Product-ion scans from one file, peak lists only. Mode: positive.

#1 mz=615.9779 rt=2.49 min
443.061:100 444.065:23 615.978:50

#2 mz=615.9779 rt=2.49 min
89.042:18 117.037:12 123.005:13 135.046:10 141.105:9 145.027:16 160.971:7 163.042:100 179.028:8 185.956:9 187.962:9 188.966:10 193.047:8 198.948:9 199.958:12 215.948:13 216.960:36 218.074:18 377.992:9 378.979:10 403.113:8 411.020:8

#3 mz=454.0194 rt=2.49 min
96.962:2 117.034:3 118.087:3 130.967:3 135.045:7 145.029:10 163.040:100 163.101:7 163.184:3 164.043:13 224.128:3 279.094:4 353.087:9 354.092:3 355.103:21 356.105:4 377.084:4 406.164:2 454.020:3

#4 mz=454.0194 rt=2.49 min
86.097:10 89.038:14 98.063:6 117.034:15 135.044:19 145.027:18 145.032:9 158.103:6 163.039:100 164.045:12 187.957:26 188.963:11 215.951:12 216.960:21 217.966:28 233.955:6 233.965:9 234.966:7 235.977:8 273.997:6 275.974:7 408.013:9

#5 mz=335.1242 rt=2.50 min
96.961:5 112.956:2 113.964:4 118.087:4 127.040:100 127.094:4 128.043:7 130.087:5 130.968:6 135.045:3 145.029:4 158.962:4 163.040:39 164.043:4 179.034:3 224.128:3 271.082:2 279.094:6 289.092:6 307.103:5 311.042:2 335.124:4

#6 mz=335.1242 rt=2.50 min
122.055:44 128.063:70 131.073:68 136.076:53 137.081:37 149.139:58 170.099:39 171.090:37 182.094:50 185.047:43 186.090:59 198.092:45 199.096:85 200.093:44 201.101:71 209.066:38 215.115:47 216.112:53 241.090:47 242.112:100 243.110:93 271.109:71

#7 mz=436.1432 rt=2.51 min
127.040:52 127.094:4 128.043:4 163.041:3 289.092:3 307.102:3 433.138:100 433.236:10 433.320:3 433.369:3 433.450:5 434.138:36 434.237:2 434.438:3 434.533:3

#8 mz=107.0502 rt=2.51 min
89.039:100 96.961:18 100.076:32 107.050:83

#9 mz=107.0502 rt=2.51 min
77.038:57 98.510:51 107.052:100

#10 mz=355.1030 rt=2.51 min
353.087:20 355.103:100

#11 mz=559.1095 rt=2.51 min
89.039:6 117.034:12 135.045:17 145.029:21 146.033:3 163.040:100 164.043:11 216.959:24 217.964:4 218.960:5 234.969:3 302.996:3 330.992:2 378.988:3 409.023:4

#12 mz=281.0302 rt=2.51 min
237.040:56 281.030:100
